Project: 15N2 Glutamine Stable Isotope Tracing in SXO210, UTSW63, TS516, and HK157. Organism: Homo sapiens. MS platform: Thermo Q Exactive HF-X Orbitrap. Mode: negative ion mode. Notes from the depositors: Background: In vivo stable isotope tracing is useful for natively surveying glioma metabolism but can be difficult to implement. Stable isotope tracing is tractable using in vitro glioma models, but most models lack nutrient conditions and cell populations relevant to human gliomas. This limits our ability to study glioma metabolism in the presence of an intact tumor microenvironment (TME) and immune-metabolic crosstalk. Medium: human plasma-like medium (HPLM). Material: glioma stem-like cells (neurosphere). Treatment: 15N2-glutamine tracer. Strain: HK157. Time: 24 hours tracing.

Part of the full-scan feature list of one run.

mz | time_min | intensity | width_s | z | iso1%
94.981 | 13.75 | 1.0e6 | 5 | - | -
141.017 | 13.81 | 2.9e6 | 81 | - | -
221.024 | 13.81 | 1.4e6 | 11 | - | -
191.019 | 13.81 | 1.1e6 | 6 | - | -
101.061 | 13.83 | 1.8e6 | 6 | - | -
119.035 | 13.87 | 2.8e6 | 5 | - | -
172.958 | 13.95 | 1.8e6 | 5 | - | -
73.029 | 13.97 | 1.6e6 | 16 | - | -
221.024 | 14.01 | 1.5e6 | 13 | - | -
172.958 | 14.03 | 1.7e6 | 5 | - | -
165.019 | 14.03 | 1.0e6 | 20 | - | -
168.989 | 14.05 | 7.2e6 | 21 | - | -
73.029 | 14.07 | 1.5e6 | 13 | - | -
137.003 | 14.09 | 1.4e6 | 27 | - | -
191.020 | 14.09 | 1.2e6 | 13 | - | -
229.048 | 14.14 | 8.3e5 | 27 | - | -
141.017 | 14.24 | 3.0e6 | 41 | - | -
119.035 | 14.26 | 2.6e6 | 11 | - | -
191.019 | 14.28 | 1.3e6 | 12 | - | -
221.024 | 14.30 | 1.6e6 | 24 | - | -
194.906 | 14.34 | 2.3e6 | 11 | - | -
172.958 | 14.34 | 1.9e6 | 18 | - | -
137.003 | 14.34 | 1.4e6 | 21 | - | -
94.980 | 14.34 | 1.2e6 | 20 | - | -
168.989 | 14.40 | 7.0e6 | 20 | - | -
116.928 | 14.40 | 1.3e6 | 8 | - | -
179.014 | 14.42 | 2.5e6 | 105 | - | -
328.925 | 14.42 | 1.2e6 | 159 | - | -
73.029 | 14.46 | 1.5e6 | 20 | 1 | 3
101.061 | 14.50 | 1.7e6 | 6 | - | -
223.028 | 14.74 | 2.9e6 | 11 | - | -
239.059 | 14.76 | 2.7e6 | 9 | 1 | 6
384.956 | 14.76 | 1.3e6 | 7 | - | -
384.830 | 14.76 | 1.1e6 | 6 | 1 | 8
385.108 | 14.76 | 1.1e6 | 7 | 1 | 9
168.989 | 14.78 | 1.2e8 | 11 | - | -
234.981 | 14.78 | 1.0e7 | 9 | 1 | 3
169.031 | 14.82 | 1.1e6 | 6 | - | -
168.948 | 14.96 | 1.2e6 | 4 | - | -
168.949 | 14.98 | 1.7e6 | 4 | - | -
169.031 | 14.98 | 9.6e5 | 5 | - | -
384.956 | 15.04 | 1.0e6 | 36 | - | -
168.989 | 15.06 | 1.2e8 | 11 | - | -
169.030 | 15.10 | 1.3e6 | 9 | - | -
168.993 | 15.12 | 9.6e5 | 13 | - | -
168.949 | 15.12 | 9.3e5 | 6 | - | -
94.981 | 15.31 | 3.5e6 | 6 | - | -
101.061 | 15.41 | 2.0e6 | 7 | - | -
168.989 | 15.43 | 1.4e8 | 10 | 1 | 3
384.971 | 15.43 | 1.4e8 | 13 | 1 | 8
239.059 | 15.43 | 1.4e6 | 6 | - | -
223.028 | 15.43 | 1.3e6 | 6 | - | -
163.061 | 15.44 | 1.6e6 | 13 | 1 | 7
168.948 | 15.46 | 1.6e6 | 7 | 1 | 4
101.061 | 15.48 | 2.9e6 | 9 | - | -
221.024 | 15.50 | 2.2e6 | 10 | 1 | 5
106.041 | 15.50 | 1.2e6 | 8 | - | -
83.025 | 15.50 | 1.0e6 | 9 | - | -
137.003 | 15.50 | 9.0e5 | 8 | - | -
384.829 | 15.50 | 9.0e5 | 5 | 1 | 9
179.014 | 15.52 | 1.7e6 | 9 | - | -
